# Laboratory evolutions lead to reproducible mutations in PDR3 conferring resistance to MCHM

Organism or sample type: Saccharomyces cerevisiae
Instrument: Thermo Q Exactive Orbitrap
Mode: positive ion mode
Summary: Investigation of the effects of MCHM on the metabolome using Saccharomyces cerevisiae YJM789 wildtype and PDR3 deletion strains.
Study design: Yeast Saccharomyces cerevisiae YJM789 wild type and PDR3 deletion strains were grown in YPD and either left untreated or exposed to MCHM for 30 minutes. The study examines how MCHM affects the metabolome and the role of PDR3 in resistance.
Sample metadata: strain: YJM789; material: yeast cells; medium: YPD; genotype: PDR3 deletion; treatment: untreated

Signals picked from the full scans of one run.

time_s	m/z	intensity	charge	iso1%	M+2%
198	291.479	3.2e6	3	37	-
200	61.041	5.6e7	-	-	-
202	61.041	5.4e7	-	-	-
203	89.507	6.1e6	-	-	-
210	83.061	1.0e8	-	-	-
211	61.040	6.2e7	-	-	-
212	102.067	3.9e6	-	-	-
212	83.061	1.1e8	-	-	-
212	61.041	6.2e7	-	-	-
217	102.067	3.3e6	-	-	-
218	131.534	3.0e6	-	-	-
223	83.061	1.1e8	-	-	-
223	89.507	4.2e6	-	-	-
227	89.507	4.2e6	-	-	-
227	158.962	3.6e6	1	3	-
227	171.993	3.2e6	-	-	-
231	61.040	6.3e7	-	-	-
231	89.507	4.3e6	-	-	-
232	199.988	7.5e6	1	5	-
232	170.022	3.0e6	-	-	-
232	83.061	1.4e8	-	-	-
232	61.040	6.4e7	1	0	-
232	102.067	4.0e6	-	-	-
237	61.040	6.7e7	1	1	-
239	61.041	6.2e7	-	-	-
241	83.061	1.6e8	1	5	-
243	83.061	1.6e8	1	5	-
245	83.061	1.6e8	-	-	-
245	61.040	5.7e7	-	-	-
249	61.040	4.8e7	1	0	-
251	61.041	4.0e7	-	-	-
253	101.072	3.8e6	-	-	-
253	61.040	4.3e7	-	-	-
254	61.041	3.7e7	-	-	-
254	112.087	4.4e6	-	-	-
256	61.040	4.0e7	-	-	-
258	60.045	6.8e6	-	-	-
259	101.072	4.6e6	-	-	-
260	118.087	8.2e6	-	-	-
260	112.087	5.3e6	-	-	-
266	112.087	5.8e6	-	-	-
266	101.072	5.7e6	-	-	-
266	74.097	3.1e6	-	-	-
267	83.061	4.1e7	-	-	-
269	64.017	6.8e6	-	-	-
270	83.061	4.1e7	-	-	-
270	102.128	6.8e6	-	-	-
273	64.017	9.4e6	-	-	-
273	61.040	3.2e7	-	-	-
274	102.128	9.3e6	-	-	-
279	61.041	2.4e7	-	-	-
280	146.981	3.0e6	-	-	-
281	64.017	7.0e6	-	-	-
281	83.061	3.0e7	-	-	-
281	112.087	6.0e6	-	-	-
283	102.128	1.5e7	-	-	-
283	74.097	6.1e6	-	-	-
287	101.072	6.9e6	-	-	-
287	118.087	4.9e6	-	-	-
287	112.087	4.7e6	-	-	-
289	102.128	1.7e7	-	-	-
290	74.097	7.1e6	-	-	-
293	144.982	7.8e6	-	-	-
294	105.043	5.4e6	-	-	-
297	102.128	1.6e7	-	-	-
